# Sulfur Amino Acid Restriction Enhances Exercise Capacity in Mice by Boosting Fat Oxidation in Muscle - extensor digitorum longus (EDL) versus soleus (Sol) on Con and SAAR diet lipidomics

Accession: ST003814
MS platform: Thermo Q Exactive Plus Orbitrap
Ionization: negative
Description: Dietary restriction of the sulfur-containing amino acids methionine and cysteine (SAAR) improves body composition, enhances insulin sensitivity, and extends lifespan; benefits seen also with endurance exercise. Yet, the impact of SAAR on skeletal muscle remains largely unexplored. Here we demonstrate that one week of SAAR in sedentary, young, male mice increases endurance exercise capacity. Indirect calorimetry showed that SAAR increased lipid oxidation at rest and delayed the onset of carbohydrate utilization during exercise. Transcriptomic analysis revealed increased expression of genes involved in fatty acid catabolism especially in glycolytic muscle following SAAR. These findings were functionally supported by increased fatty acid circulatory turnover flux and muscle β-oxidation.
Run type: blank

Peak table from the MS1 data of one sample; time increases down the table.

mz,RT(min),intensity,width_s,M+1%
851.501,10.13,4.7e4,11,-
827.547,10.13,2.7e4,8,-
331.140,10.13,2.1e4,86,-
243.087,10.13,2.1e4,49,-
313.174,10.13,1.8e4,28,-
495.441,10.15,6.0e4,10,-
858.776,10.15,5.9e4,11,-
792.617,10.15,5.6e4,13,-
822.603,10.15,5.5e4,11,-
525.452,10.15,5.5e4,15,-
537.452,10.15,5.2e4,14,-
245.924,10.15,3.9e4,8,-
808.612,10.18,4.8e4,10,-
239.092,10.18,4.3e4,14,-
553.281,10.20,4.7e4,119,-
437.208,10.22,3.6e4,10,-
401.302,10.22,3.6e4,26,-
439.379,10.22,3.3e4,10,-
255.160,10.22,2.9e4,66,-
837.507,10.25,3.3e4,17,-
225.150,10.25,3.0e4,10,-
945.671,10.25,2.7e4,10,-
259.155,10.25,2.6e4,48,-
264.160,10.25,2.6e4,16,-
269.176,10.25,2.5e4,59,-
595.494,10.25,2.2e4,7,-
388.156,10.25,2.2e4,44,-
353.216,10.25,2.2e4,41,-
641.427,10.27,3.8e4,11,-
421.369,10.27,3.5e4,21,-
490.302,10.27,3.2e4,90,-
359.878,10.27,3.0e4,37,-
250.015,10.27,2.8e4,54,-
313.130,10.27,2.2e4,147,-
333.156,10.27,2.0e4,56,-
423.112,10.29,2.9e4,274,-
215.005,10.29,2.7e4,11,-
349.242,10.29,2.3e4,31,-
345.156,10.29,2.2e4,184,-
208.921,10.29,2.1e4,47,-
755.653,10.29,2.0e4,36,-
387.202,10.29,1.9e4,11,-
327.145,10.29,1.7e4,17,-
586.223,10.32,3.4e4,7,-
422.928,10.32,2.6e4,118,-
741.620,10.32,2.0e4,9,-
299.114,10.32,1.9e4,19,-
327.290,10.32,1.7e4,14,-
362.982,10.32,1.5e4,11,-
314.928,10.32,1.5e4,14,-
735.955,10.32,1.5e4,10,-
776.579,10.34,5.7e4,11,44
584.226,10.34,2.9e4,13,-
578.260,10.34,2.7e4,13,-
270.252,10.34,2.6e4,24,-
692.961,10.34,2.1e4,17,-
379.156,10.34,1.9e4,36,-
873.567,10.34,1.5e4,6,-
749.562,10.36,4.5e4,11,50
488.096,10.36,2.6e4,9,-
358.946,10.36,2.6e4,37,-
459.361,10.36,2.5e4,7,-
901.646,10.36,2.3e4,7,-
580.258,10.36,2.3e4,11,-
519.296,10.36,2.0e4,37,-
359.171,10.36,1.8e4,26,-
257.953,10.36,1.4e4,9,-
857.570,10.39,4.5e4,7,-
490.093,10.39,2.3e4,9,-
371.171,10.39,1.8e4,20,-
467.374,10.39,1.7e4,11,-
527.255,10.39,1.6e4,20,-
397.332,10.41,4.4e4,11,-
858.573,10.41,4.0e4,6,-
439.416,10.41,3.4e4,11,-
752.579,10.41,2.9e4,51,-
492.319,10.41,2.4e4,17,-
459.327,10.41,2.2e4,9,-
279.857,10.41,1.9e4,119,-
220.873,10.41,1.9e4,39,-
761.391,10.41,1.7e4,10,-
525.380,10.44,4.6e4,11,-
491.317,10.44,4.3e4,30,-
655.443,10.44,4.0e4,10,-
566.128,10.44,2.0e4,37,-
556.422,10.44,1.9e4,10,-
290.874,10.44,1.8e4,11,-
551.338,10.46,5.7e4,17,39
536.302,10.46,3.9e4,16,-
219.855,10.46,3.5e4,16,-
288.877,10.46,2.3e4,30,-
413.155,10.46,2.1e4,39,-
257.688,10.46,2.0e4,21,-
255.693,10.46,2.0e4,19,-
609.510,10.46,1.9e4,47,-
511.400,10.46,1.8e4,7,-
301.166,10.46,1.6e4,17,-
361.236,10.48,5.0e4,11,-
777.622,10.48,4.2e4,14,-
749.597,10.48,3.9e4,11,53
433.332,10.48,3.4e4,11,-
341.306,10.48,2.9e4,17,-
440.074,10.48,2.2e4,6,-
213.883,10.48,1.9e4,21,-
238.870,10.48,1.8e4,32,-
650.950,10.48,1.6e4,24,-
263.772,10.48,1.5e4,13,-
299.820,10.51,4.3e4,103,-
453.205,10.51,2.0e4,43,-
723.663,10.51,1.9e4,34,-
301.202,10.51,1.6e4,29,-
365.268,10.51,1.6e4,10,-
758.947,10.53,3.7e4,16,-
469.029,10.53,3.2e4,117,-
761.918,10.53,2.5e4,33,61
641.464,10.53,2.3e4,6,-
319.771,10.53,2.2e4,37,-
201.904,10.53,2.1e4,30,-
501.205,10.53,2.0e4,46,-
235.098,10.53,1.9e4,34,-
587.266,10.53,1.8e4,37,-
261.775,10.53,1.8e4,24,-
734.936,10.53,1.7e4,11,-
283.155,10.53,1.7e4,20,-
255.951,10.53,1.4e4,13,-
321.814,10.53,1.4e4,11,-
339.233,10.56,5.1e4,10,-
425.364,10.56,3.8e4,17,-
746.169,10.56,3.3e4,10,-
747.170,10.56,2.6e4,6,-
582.482,10.56,2.5e4,17,-
295.264,10.56,2.4e4,10,-
297.171,10.56,2.1e4,64,-
719.150,10.56,1.8e4,7,-
321.768,10.56,1.5e4,34,-
403.264,10.58,5.5e4,20,-
276.943,10.58,2.7e4,47,-
761.292,10.58,2.2e4,11,-
597.401,10.58,1.8e4,24,-
316.833,10.58,1.7e4,22,-
215.165,10.58,1.6e4,24,-
736.210,10.58,1.6e4,11,-
239.060,10.58,1.6e4,9,-
319.817,10.58,1.4e4,36,-
261.892,10.60,2.7e4,188,-
441.251,10.60,2.3e4,7,-
234.872,10.60,2.2e4,13,-
233.861,10.60,2.0e4,29,-
367.322,10.60,2.0e4,37,-
418.901,10.60,1.6e4,26,-
341.206,10.60,1.5e4,14,-
551.468,10.63,5.6e4,33,-
415.322,10.63,5.1e4,9,-
867.651,10.63,3.6e4,10,56
514.111,10.63,2.1e4,7,-
732.455,10.63,1.8e4,6,-
468.282,10.63,1.4e4,16,-
863.067,10.63,1.3e4,14,-
581.479,10.65,4.3e4,22,-
381.231,10.65,2.4e4,30,-
253.108,10.65,2.1e4,10,-
404.268,10.65,1.9e4,13,-
651.521,10.65,1.8e4,13,-
455.166,10.65,1.8e4,20,-
614.465,10.65,1.7e4,19,-
327.190,10.65,1.6e4,37,-
231.124,10.65,1.6e4,11,-
290.969,10.65,1.5e4,10,-
263.129,10.65,1.5e4,14,-
357.880,10.68,3.6e4,39,-
240.871,10.68,2.6e4,33,-
255.690,10.68,2.0e4,36,-
257.686,10.68,1.9e4,23,-
383.353,10.68,1.7e4,10,-
514.324,10.68,1.2e4,10,-
271.155,10.70,1.7e4,17,-
301.863,10.72,3.1e4,32,-
365.268,10.72,1.9e4,10,-
691.963,10.75,2.9e4,36,69
248.080,10.75,2.4e4,32,-
548.162,10.75,2.3e4,34,-
736.225,10.75,1.9e4,16,-
465.341,10.75,1.8e4,16,-
264.853,10.75,1.8e4,24,-
202.903,10.75,1.7e4,32,-
285.271,10.75,1.5e4,11,-
299.223,10.75,1.3e4,21,-
479.255,10.77,2.1e4,20,-
705.962,10.77,2.1e4,32,-
262.856,10.77,2.0e4,92,-
498.171,10.77,1.6e4,23,-
761.592,10.80,3.5e4,11,-
521.458,10.80,2.9e4,34,-
511.400,10.80,2.3e4,17,-
289.993,10.80,2.0e4,67,-
327.145,10.80,1.8e4,13,-
389.182,10.80,1.8e4,44,-
323.189,10.80,1.5e4,20,-
325.165,10.82,2.4e4,33,-
304.237,10.82,2.1e4,16,-
